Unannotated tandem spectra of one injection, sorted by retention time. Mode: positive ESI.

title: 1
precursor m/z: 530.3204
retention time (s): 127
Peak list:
164.085 [999]
290.127 [459]
99.014 [235]
165.089 [144]
210.131 [101]
156.080 [74]
248.113 [74]
291.131 [73]
262.130 [56]
128.081 [51]

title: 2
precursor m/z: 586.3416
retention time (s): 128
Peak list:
128.081 [999]
156.079 [710]
164.086 [303]
155.041 [155]
432.282 [134]
157.082 [117]
319.192 [117]
269.172 [102]
558.013 [94]
161.039 [68]

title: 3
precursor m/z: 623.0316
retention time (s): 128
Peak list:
623.032 [999]
540.004 [936]
477.985 [362]
558.015 [307]
475.990 [209]
393.964 [203]
455.984 [166]
413.971 [145]
415.967 [125]
331.944 [114]

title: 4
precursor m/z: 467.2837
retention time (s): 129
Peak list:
467.284 [999]
343.191 [242]
105.042 [79]
344.193 [70]
164.085 [66]
147.057 [51]
465.265 [37]
168.081 [36]
199.124 [32]
228.180 [23]

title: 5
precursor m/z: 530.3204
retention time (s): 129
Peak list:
164.085 [999]
290.129 [391]
99.015 [247]
165.089 [164]
248.115 [118]
210.131 [96]
276.112 [92]
262.133 [66]
291.128 [65]
499.244 [60]

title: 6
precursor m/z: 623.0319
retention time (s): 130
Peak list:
623.032 [999]
540.004 [917]
477.986 [342]
558.015 [295]
475.990 [205]
393.965 [194]
455.984 [180]
413.971 [116]
415.966 [115]
331.944 [105]

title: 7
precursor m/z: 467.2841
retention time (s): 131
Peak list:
467.282 [999]
105.041 [336]
147.057 [279]
343.190 [241]
164.085 [180]
362.179 [73]
344.195 [70]
168.078 [64]
342.232 [59]
434.286 [55]

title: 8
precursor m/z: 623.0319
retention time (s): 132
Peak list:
623.032 [999]
540.004 [844]
477.986 [320]
558.016 [288]
475.990 [193]
393.964 [183]
455.983 [160]
413.971 [131]
415.967 [116]
541.007 [97]

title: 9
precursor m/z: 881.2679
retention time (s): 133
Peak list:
790.224 [999]
850.245 [607]
826.200 [305]
791.225 [183]
864.238 [142]
866.237 [121]
851.247 [112]
214.036 [95]
196.024 [94]
804.219 [91]

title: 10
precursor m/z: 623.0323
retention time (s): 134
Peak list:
623.032 [999]
540.005 [896]
477.985 [327]
558.015 [277]
393.965 [178]
475.990 [175]
455.984 [157]
415.966 [124]
413.971 [111]
541.007 [105]

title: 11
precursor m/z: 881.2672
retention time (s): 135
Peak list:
790.224 [999]
850.245 [615]
826.201 [315]
791.227 [188]
864.239 [147]
866.239 [114]
851.250 [104]
196.024 [103]
591.079 [102]
214.036 [92]

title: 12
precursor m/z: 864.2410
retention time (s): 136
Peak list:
196.024 [999]
214.036 [967]
126.065 [663]
171.986 [587]
367.034 [553]
591.077 [507]
804.219 [460]
768.241 [404]
580.177 [399]
186.093 [395]

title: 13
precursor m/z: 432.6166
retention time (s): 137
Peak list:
214.036 [999]
196.024 [684]
107.057 [427]
367.034 [383]
171.986 [351]
126.065 [271]
385.044 [223]
144.078 [155]
362.181 [114]
143.038 [100]

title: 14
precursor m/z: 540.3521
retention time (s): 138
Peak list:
178.102 [999]
238.128 [419]
161.074 [374]
416.274 [315]
448.300 [295]
360.209 [163]
179.087 [151]
449.306 [111]
133.077 [99]
356.250 [97]

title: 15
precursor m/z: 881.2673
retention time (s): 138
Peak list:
790.224 [999]
850.246 [548]
826.200 [274]
791.227 [180]
864.240 [106]
214.036 [102]
196.024 [100]
851.248 [87]
591.078 [82]
126.065 [82]

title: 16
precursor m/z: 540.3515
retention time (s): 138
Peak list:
178.102 [999]
161.074 [455]
238.129 [369]
448.301 [303]
416.274 [290]
360.208 [207]
133.076 [151]
179.104 [128]
266.162 [125]
151.088 [117]

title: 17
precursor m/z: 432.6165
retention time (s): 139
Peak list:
214.036 [999]
196.024 [619]
107.057 [321]
367.033 [297]
171.985 [292]
126.065 [267]
385.044 [179]
362.182 [172]
144.078 [162]
143.039 [129]

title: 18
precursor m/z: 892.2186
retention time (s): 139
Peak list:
889.223 [999]
890.219 [911]
792.221 [824]
793.224 [579]
888.220 [503]
852.243 [455]
791.226 [330]
853.246 [327]
790.223 [291]
794.221 [242]

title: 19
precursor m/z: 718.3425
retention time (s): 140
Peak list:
282.077 [999]
310.073 [742]
437.179 [637]
564.282 [370]
284.075 [282]
439.177 [202]
312.071 [199]
438.182 [158]
283.081 [150]
566.280 [147]

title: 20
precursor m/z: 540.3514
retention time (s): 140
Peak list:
178.102 [999]
161.075 [502]
238.129 [278]
448.301 [215]
360.209 [204]
416.275 [161]
179.107 [152]
122.033 [149]
151.088 [145]
266.162 [128]

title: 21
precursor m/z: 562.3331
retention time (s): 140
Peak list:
282.077 [999]
562.331 [788]
344.174 [371]
310.073 [363]
288.144 [344]
416.200 [313]
544.324 [221]
275.113 [175]
437.178 [164]
345.181 [151]

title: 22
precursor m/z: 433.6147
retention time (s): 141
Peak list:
214.036 [999]
196.024 [625]
107.057 [534]
171.985 [508]
367.034 [465]
362.182 [410]
431.273 [338]
126.065 [259]
282.075 [201]
345.183 [188]

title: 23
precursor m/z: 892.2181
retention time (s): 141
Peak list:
889.223 [999]
890.218 [840]
792.222 [828]
793.224 [610]
888.221 [498]
852.243 [446]
853.246 [370]
790.221 [299]
791.226 [296]
794.223 [242]

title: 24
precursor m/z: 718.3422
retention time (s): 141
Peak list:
282.077 [999]
310.073 [673]
437.178 [595]
564.282 [341]
284.075 [288]
312.070 [213]
439.176 [195]
438.182 [155]
283.081 [149]
566.281 [121]

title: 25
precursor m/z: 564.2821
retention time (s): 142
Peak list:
282.077 [999]
310.073 [315]
284.074 [239]
437.179 [203]
288.144 [185]
283.080 [164]
416.199 [130]
562.330 [128]
344.176 [125]
312.069 [111]

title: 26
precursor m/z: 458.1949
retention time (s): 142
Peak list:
168.080 [999]
185.109 [669]
323.223 [557]
136.051 [420]
102.062 [272]
422.216 [255]
153.080 [160]
424.214 [144]
321.208 [116]
169.084 [114]

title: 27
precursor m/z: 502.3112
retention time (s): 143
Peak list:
502.311 [999]
442.289 [110]
443.291 [32]
410.261 [22]
306.195 [8]
428.271 [7]
472.303 [6]
460.299 [6]
411.265 [6]

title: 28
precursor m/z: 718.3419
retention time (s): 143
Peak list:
282.077 [999]
310.074 [735]
437.179 [665]
564.282 [365]
284.074 [306]
312.071 [218]
439.177 [206]
283.080 [172]
438.181 [163]
311.077 [130]

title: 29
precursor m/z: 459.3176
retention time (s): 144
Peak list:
168.081 [999]
185.109 [637]
136.051 [533]
323.223 [470]
153.080 [148]
169.084 [117]
324.225 [113]
321.207 [107]
186.112 [79]
137.055 [48]

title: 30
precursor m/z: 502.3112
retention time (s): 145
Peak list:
502.311 [999]
442.288 [117]
443.291 [34]
410.262 [19]
306.194 [10]
472.298 [6]
460.299 [6]
411.263 [6]
292.176 [5]
178.102 [5]

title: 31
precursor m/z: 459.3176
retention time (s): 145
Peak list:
168.081 [999]
185.109 [655]
136.051 [518]
323.223 [473]
153.080 [135]
321.207 [115]
324.226 [109]
169.084 [108]
186.112 [82]
137.054 [49]

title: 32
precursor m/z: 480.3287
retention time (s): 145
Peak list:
178.102 [999]
238.129 [567]
345.206 [318]
161.074 [304]
448.301 [285]
416.273 [258]
179.106 [123]
343.190 [104]
133.077 [103]
179.088 [95]

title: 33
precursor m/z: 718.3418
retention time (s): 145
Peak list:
282.077 [999]
310.073 [721]
437.178 [648]
564.282 [364]
284.075 [299]
312.071 [218]
439.176 [216]
438.182 [183]
283.080 [146]
566.280 [136]

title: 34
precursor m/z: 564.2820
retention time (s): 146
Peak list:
282.077 [999]
310.073 [390]
284.074 [351]
283.081 [217]
437.178 [179]
312.071 [114]
162.070 [83]
190.067 [79]
311.079 [68]
564.282 [67]

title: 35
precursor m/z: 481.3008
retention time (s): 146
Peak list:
481.300 [999]
178.102 [225]
345.206 [159]
238.129 [127]
161.074 [72]
448.301 [62]
343.190 [59]
416.274 [53]
346.209 [30]
179.104 [28]

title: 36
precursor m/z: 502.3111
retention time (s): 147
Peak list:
502.311 [999]
442.287 [114]
443.291 [30]
410.262 [19]
306.195 [9]
460.300 [7]
292.176 [6]
412.276 [6]
472.302 [6]
428.272 [5]

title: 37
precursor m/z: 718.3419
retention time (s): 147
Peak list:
282.077 [999]
310.073 [727]
437.178 [643]
564.281 [363]
284.074 [282]
312.071 [244]
439.177 [222]
438.181 [176]
283.080 [154]
311.077 [131]

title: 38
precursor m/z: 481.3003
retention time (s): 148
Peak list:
481.300 [999]
345.206 [135]
178.102 [99]
343.190 [87]
238.129 [54]
161.075 [32]
346.209 [32]
448.301 [27]
416.273 [24]
479.284 [23]

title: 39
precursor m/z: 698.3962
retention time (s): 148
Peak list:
164.086 [999]
290.127 [995]
417.233 [221]
291.130 [186]
99.015 [179]
262.130 [127]
165.089 [114]
418.236 [62]
224.148 [39]

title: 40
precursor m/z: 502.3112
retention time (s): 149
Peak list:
502.311 [999]
442.289 [107]
443.291 [29]
410.260 [16]
306.194 [10]
460.302 [7]
472.300 [6]
444.292 [5]
428.272 [5]

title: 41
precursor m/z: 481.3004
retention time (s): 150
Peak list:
481.300 [999]
178.103 [135]
343.191 [125]
345.206 [105]
238.128 [70]
161.074 [46]
479.285 [39]
448.301 [37]
416.273 [35]
344.193 [27]

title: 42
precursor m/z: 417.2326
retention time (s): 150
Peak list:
164.086 [999]
99.015 [214]
165.089 [121]
290.127 [116]

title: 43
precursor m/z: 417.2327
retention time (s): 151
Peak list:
164.085 [999]
99.015 [211]
165.089 [117]
290.127 [110]
262.130 [30]

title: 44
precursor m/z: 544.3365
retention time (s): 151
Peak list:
164.086 [999]
290.127 [507]
99.015 [225]
224.148 [152]
165.089 [114]
291.130 [98]
262.130 [73]
156.080 [62]
417.232 [51]
128.081 [43]

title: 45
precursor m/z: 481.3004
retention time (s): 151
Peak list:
481.300 [999]
345.206 [139]
178.103 [111]
343.190 [97]
238.129 [60]
161.074 [34]
479.287 [28]
448.301 [26]
346.208 [26]
416.274 [26]

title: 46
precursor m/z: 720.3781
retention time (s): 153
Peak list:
720.379 [999]
282.077 [59]
431.240 [50]
310.073 [48]
437.179 [44]
312.110 [42]
368.667 [36]
564.282 [23]
717.369 [21]
284.074 [18]

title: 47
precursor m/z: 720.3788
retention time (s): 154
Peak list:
720.379 [999]
431.241 [48]
282.077 [47]
312.110 [46]
310.074 [39]
368.667 [35]
437.179 [33]
717.872 [20]
717.369 [18]
564.282 [18]

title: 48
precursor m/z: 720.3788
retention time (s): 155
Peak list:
720.379 [999]
431.240 [49]
312.110 [44]
282.077 [39]
368.667 [32]
310.073 [31]
437.180 [26]
717.369 [20]
717.872 [16]
369.169 [15]

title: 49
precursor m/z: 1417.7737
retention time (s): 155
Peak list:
720.379 [999]
721.382 [423]
722.382 [140]
723.383 [34]

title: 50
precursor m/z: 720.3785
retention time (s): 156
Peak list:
720.378 [999]
431.240 [49]
312.111 [44]
368.667 [32]
282.077 [28]
310.073 [19]
437.179 [19]
717.370 [18]
717.871 [16]
369.169 [15]

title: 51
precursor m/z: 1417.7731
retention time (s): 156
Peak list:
720.379 [999]
721.382 [417]
722.382 [136]
723.383 [33]

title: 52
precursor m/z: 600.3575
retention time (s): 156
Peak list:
156.080 [999]
128.082 [968]
283.189 [214]
164.086 [209]
446.296 [169]
157.083 [99]
129.085 [81]
447.300 [47]
255.193 [42]
284.193 [41]

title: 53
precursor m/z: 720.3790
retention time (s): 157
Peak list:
720.379 [999]
431.241 [55]
312.111 [49]
368.667 [27]
717.371 [16]
432.244 [14]
369.169 [14]
717.873 [14]
282.077 [12]
718.372 [9]

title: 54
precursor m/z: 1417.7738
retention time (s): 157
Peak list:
720.379 [999]
721.382 [417]
722.382 [137]
723.383 [33]

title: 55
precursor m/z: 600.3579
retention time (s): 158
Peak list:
156.080 [999]
128.081 [983]
283.190 [233]
164.086 [204]
446.297 [178]
157.083 [102]
129.085 [79]
447.299 [49]
319.192 [44]
284.193 [39]

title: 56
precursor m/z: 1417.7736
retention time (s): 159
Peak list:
720.379 [999]
721.382 [412]
722.382 [136]
723.383 [32]

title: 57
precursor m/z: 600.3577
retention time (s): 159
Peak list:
156.080 [999]
128.082 [950]
283.190 [222]
164.086 [215]
446.297 [170]
157.083 [86]
129.085 [74]
447.299 [48]
182.171 [48]
284.194 [47]

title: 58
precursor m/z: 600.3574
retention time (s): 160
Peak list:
128.082 [999]
156.080 [990]
283.190 [200]
164.086 [199]
446.296 [167]
157.083 [103]
129.085 [70]
368.667 [44]
182.171 [43]
100.083 [40]

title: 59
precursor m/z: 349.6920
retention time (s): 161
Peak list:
128.081 [999]
99.015 [538]
164.086 [487]
156.080 [449]
129.085 [78]
283.189 [63]
165.089 [52]
100.083 [49]
157.083 [38]
290.127 [32]

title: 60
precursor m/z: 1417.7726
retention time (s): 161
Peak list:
720.378 [999]
721.382 [405]
722.382 [118]
723.382 [31]

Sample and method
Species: Moorena bouillonii
Instrument: impact HD
Run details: extract: dichloromethane-methanol (2:1); shrimp association: shrimp; setting: Guam; material: cyanobacterial biomass; latitude and longitude as deposited: 13.44 N, 144.64 E
Dataset: Moorena bouillonii extracts
Accession: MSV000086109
